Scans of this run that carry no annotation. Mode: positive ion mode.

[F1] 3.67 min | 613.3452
#Ion m/z,intensity
613.341,1.00
303.051,0.02

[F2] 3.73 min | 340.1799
#Ion m/z,intensity
207.050,1.00

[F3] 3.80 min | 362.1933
#Ion m/z,intensity
362.190,1.00
359.692,0.21
337.667,0.15
161.063,0.17

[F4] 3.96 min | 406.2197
#Ion m/z,intensity
406.219,1.00
404.199,0.10
403.709,0.09

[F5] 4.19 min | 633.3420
#Ion m/z,intensity
633.336,1.00
631.324,0.14
630.839,0.15
630.332,0.13
277.106,0.04

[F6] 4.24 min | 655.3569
#Ion m/z,intensity
655.353,1.00
653.846,0.05
653.344,0.11
652.846,0.07
652.346,0.25
243.121,0.04
133.085,0.05

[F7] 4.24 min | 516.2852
#Ion m/z,intensity
516.285,1.00
133.086,0.05

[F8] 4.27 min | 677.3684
#Ion m/z,intensity
677.364,1.00
675.348,0.06
674.863,0.11
674.364,0.11
177.113,0.11
133.088,0.05

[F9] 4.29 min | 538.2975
#Ion m/z,intensity
538.296,1.00
177.109,0.07

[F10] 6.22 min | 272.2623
#Ion m/z,intensity
272.259,1.00
105.075,0.01
104.071,0.17
102.054,0.01

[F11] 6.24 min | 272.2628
#Ion m/z,intensity
272.259,1.00
105.073,0.02
104.071,0.19
102.055,0.01

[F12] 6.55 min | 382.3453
#Ion m/z,intensity
338.300,0.05
282.284,0.04
254.287,0.05
170.100,0.10
169.097,1.00

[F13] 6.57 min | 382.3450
#Ion m/z,intensity
382.343,0.33
282.281,0.05
254.276,0.05
214.254,0.05
170.100,0.14
169.096,1.00

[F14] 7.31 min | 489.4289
#Ion m/z,intensity
446.153,0.07
284.284,0.06
283.280,0.27
282.279,1.00
209.159,0.10
208.154,0.60
146.116,0.15

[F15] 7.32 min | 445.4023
#Ion m/z,intensity
284.287,0.05
283.282,0.15
282.279,1.00
164.126,0.32
102.092,0.06

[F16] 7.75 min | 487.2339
#Ion m/z,intensity
487.232,1.00
437.187,0.09
420.181,0.10
419.181,0.31
408.275,0.06
407.267,0.06
401.170,0.12
383.156,0.26
367.275,0.06
365.143,0.07
310.310,0.06
142.937,0.14

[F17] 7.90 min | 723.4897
#Ion m/z,intensity
723.486,1.00
722.405,0.04

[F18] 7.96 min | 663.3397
#Ion m/z,intensity
663.338,1.00
661.386,0.04
544.382,0.03
543.381,0.07

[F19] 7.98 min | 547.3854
#Ion m/z,intensity
547.383,1.00
545.291,0.06

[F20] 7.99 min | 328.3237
#Ion m/z,intensity
328.321,1.00
104.071,0.16

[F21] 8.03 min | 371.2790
#Ion m/z,intensity
371.276,0.80
355.335,0.09
354.338,0.15
312.322,0.05
311.314,0.17
310.309,1.00
283.261,0.24

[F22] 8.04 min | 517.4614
#Ion m/z,intensity
517.461,0.06
312.312,0.04
311.312,0.26
310.309,1.00
209.158,0.07
208.153,0.69
146.118,0.23

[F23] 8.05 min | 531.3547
#Ion m/z,intensity
531.351,1.00
331.172,0.02
227.197,0.01

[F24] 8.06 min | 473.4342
#Ion m/z,intensity
312.317,0.04
311.312,0.29
310.310,1.00
164.127,0.40
102.091,0.08

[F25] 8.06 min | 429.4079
#Ion m/z,intensity
312.313,0.04
311.313,0.28
310.308,1.00
309.278,0.63
120.102,0.12

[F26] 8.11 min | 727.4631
#Ion m/z,intensity
727.459,1.00

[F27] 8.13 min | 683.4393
#Ion m/z,intensity
683.433,1.00
682.964,0.02

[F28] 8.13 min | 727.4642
#Ion m/z,intensity
727.458,1.00

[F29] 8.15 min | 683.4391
#Ion m/z,intensity
683.435,1.00

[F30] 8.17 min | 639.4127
#Ion m/z,intensity
639.409,1.00
375.208,0.01

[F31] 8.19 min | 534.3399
#Ion m/z,intensity
534.338,1.00
532.327,0.09
531.833,0.09
531.334,0.05
177.111,0.06
133.085,0.08

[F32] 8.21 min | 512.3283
#Ion m/z,intensity
512.324,1.00
509.810,0.10
509.329,0.13
289.154,0.04
133.088,0.05

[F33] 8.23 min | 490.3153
#Ion m/z,intensity
490.311,1.00
487.798,0.04
487.315,0.03
333.186,0.05
310.307,0.04
221.137,0.03
177.114,0.03
144.076,0.03
133.085,0.03

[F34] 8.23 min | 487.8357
#Ion m/z,intensity
481.259,0.84
465.294,1.00
377.214,0.74
353.209,0.70
335.198,0.72
333.189,0.75
310.318,0.83
268.259,0.79
221.138,0.82
144.076,0.77
133.085,0.79

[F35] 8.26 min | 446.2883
#Ion m/z,intensity
446.285,1.00
444.303,0.06
444.271,0.05
443.774,0.07
443.278,0.10
310.308,0.10
277.096,0.06
233.073,0.06

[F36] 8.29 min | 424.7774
#Ion m/z,intensity
424.773,1.00
423.179,0.32
335.204,0.24
310.312,0.33
309.280,0.44

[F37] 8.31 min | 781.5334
#Ion m/z,intensity
781.529,1.00

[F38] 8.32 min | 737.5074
#Ion m/z,intensity
737.503,1.00

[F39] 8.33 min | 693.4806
#Ion m/z,intensity
693.477,1.00
693.340,0.01

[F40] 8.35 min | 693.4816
#Ion m/z,intensity
693.478,1.00

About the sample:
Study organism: Homo sapiens
Instrument: maXis
This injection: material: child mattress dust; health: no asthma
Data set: Mattress Dust
